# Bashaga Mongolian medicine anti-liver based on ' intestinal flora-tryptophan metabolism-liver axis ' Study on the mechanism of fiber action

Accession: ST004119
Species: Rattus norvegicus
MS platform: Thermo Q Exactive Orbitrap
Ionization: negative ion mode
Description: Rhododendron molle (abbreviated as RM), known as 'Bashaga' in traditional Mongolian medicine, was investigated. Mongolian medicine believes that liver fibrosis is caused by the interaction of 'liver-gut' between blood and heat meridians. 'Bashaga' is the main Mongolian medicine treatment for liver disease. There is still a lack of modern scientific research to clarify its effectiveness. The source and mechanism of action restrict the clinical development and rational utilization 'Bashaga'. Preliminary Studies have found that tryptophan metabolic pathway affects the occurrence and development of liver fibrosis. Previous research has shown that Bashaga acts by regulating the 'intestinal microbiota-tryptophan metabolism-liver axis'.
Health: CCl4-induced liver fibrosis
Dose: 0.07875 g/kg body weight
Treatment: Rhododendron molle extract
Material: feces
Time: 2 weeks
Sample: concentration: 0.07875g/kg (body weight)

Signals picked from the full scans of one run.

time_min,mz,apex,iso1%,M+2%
1.70,129.935,7.7e4,-,-
1.70,441.034,7.5e4,-,-
1.70,384.918,7.5e4,-,-
1.70,318.999,6.9e4,-,-
1.70,160.061,6.8e4,-,-
1.70,439.077,6.8e4,-,-
1.70,300.040,6.2e4,-,-
1.70,192.992,5.6e4,-,-
1.70,486.031,4.9e4,-,-
1.70,222.007,4.2e4,-,-
1.70,116.931,4.0e4,-,-
1.70,365.005,3.7e4,-,-
1.70,260.089,3.3e4,-,-
1.70,159.975,3.2e4,-,-
1.74,252.018,3.1e5,-,-
1.74,241.002,2.4e5,-,-
1.74,194.996,2.2e5,-,-
1.74,445.131,1.8e5,-,-
1.74,211.028,1.5e5,-,-
1.74,274.105,1.4e5,-,-
1.74,169.017,1.3e5,-,-
1.74,665.214,1.2e5,-,-
1.74,224.023,1.1e5,-,-
1.74,307.072,1.1e5,-,-
1.74,193.017,9.0e4,-,-
1.74,152.985,8.8e4,-,-
1.74,281.088,8.7e4,-,-
1.74,284.045,7.8e4,-,-
1.74,177.040,7.7e4,-,-
1.74,282.029,7.3e4,-,-
1.74,254.034,7.2e4,-,-
1.74,167.001,6.6e4,-,-
1.74,513.185,6.3e4,-,-
1.74,364.173,5.3e4,-,-
1.74,357.104,5.2e4,-,-
1.74,202.072,5.0e4,-,-
1.74,225.099,4.8e4,-,-
1.74,218.067,4.7e4,-,-
1.74,320.008,4.6e4,-,-
1.74,207.008,4.6e4,-,-
